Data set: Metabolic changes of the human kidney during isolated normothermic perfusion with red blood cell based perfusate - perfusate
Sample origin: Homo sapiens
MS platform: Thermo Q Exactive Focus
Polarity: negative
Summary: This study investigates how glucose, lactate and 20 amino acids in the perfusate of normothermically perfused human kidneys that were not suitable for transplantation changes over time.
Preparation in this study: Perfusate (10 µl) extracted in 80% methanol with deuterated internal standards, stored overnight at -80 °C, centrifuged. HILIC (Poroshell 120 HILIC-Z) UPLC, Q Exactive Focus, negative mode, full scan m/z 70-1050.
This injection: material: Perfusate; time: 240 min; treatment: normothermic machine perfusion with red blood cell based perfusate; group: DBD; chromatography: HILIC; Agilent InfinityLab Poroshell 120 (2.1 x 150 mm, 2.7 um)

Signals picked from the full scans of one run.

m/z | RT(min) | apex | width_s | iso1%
453.176 | 1.50 | 5.5e4 | 1 | -
204.904 | 1.50 | 5.5e4 | 3 | -
172.098 | 1.50 | 5.4e4 | 2 | -
249.151 | 1.50 | 4.9e4 | 8 | -
155.107 | 1.50 | 4.5e4 | 5 | -
167.020 | 1.50 | 2.2e5 | 5 | -
208.061 | 1.50 | 6.3e4 | 5 | -
167.057 | 1.50 | 6.1e4 | 12 | -
125.900 | 1.51 | 6.6e4 | 4 | -
96.976 | 1.52 | 6.7e4 | 10 | -
288.074 | 1.52 | 1.2e5 | 12 | -
336.327 | 1.52 | 7.9e4 | 6 | -
174.044 | 1.52 | 3.4e4 | 9 | -
119.069 | 1.52 | 3.3e4 | 22 | -
306.014 | 1.52 | 3.1e4 | 10 | -
125.024 | 1.52 | 3.1e4 | 12 | -
287.081 | 1.53 | 1.3e5 | 12 | -
227.041 | 1.53 | 6.6e4 | 10 | -
85.029 | 1.53 | 5.9e4 | 25 | -
218.082 | 1.53 | 5.9e4 | 11 | -
555.154 | 1.53 | 5.7e4 | 11 | -
75.009 | 1.53 | 9.7e4 | 11 | -
268.166 | 1.53 | 3.7e4 | 3 | -
239.139 | 1.53 | 3.2e4 | 2 | -
200.020 | 1.53 | 3.0e4 | 3 | -
211.010 | 1.54 | 1.1e5 | 17 | -
123.012 | 1.54 | 4.8e4 | 10 | -
182.988 | 1.54 | 3.4e4 | 13 | -
159.056 | 1.55 | 1.3e5 | 8 | -
183.015 | 1.55 | 5.7e4 | 4 | -
98.972 | 1.55 | 4.2e4 | 9 | -
99.006 | 1.55 | 1.5e5 | 16 | -
273.091 | 1.55 | 7.4e4 | 10 | -
123.022 | 1.55 | 3.7e4 | 12 | -
199.061 | 1.55 | 3.0e4 | 12 | -
236.971 | 1.56 | 1.2e5 | 18 | -
146.908 | 1.56 | 5.7e4 | 11 | -
331.162 | 1.56 | 4.0e4 | 9 | -
119.000 | 1.56 | 3.3e4 | 14 | -
155.874 | 1.56 | 2.8e5 | 16 | -
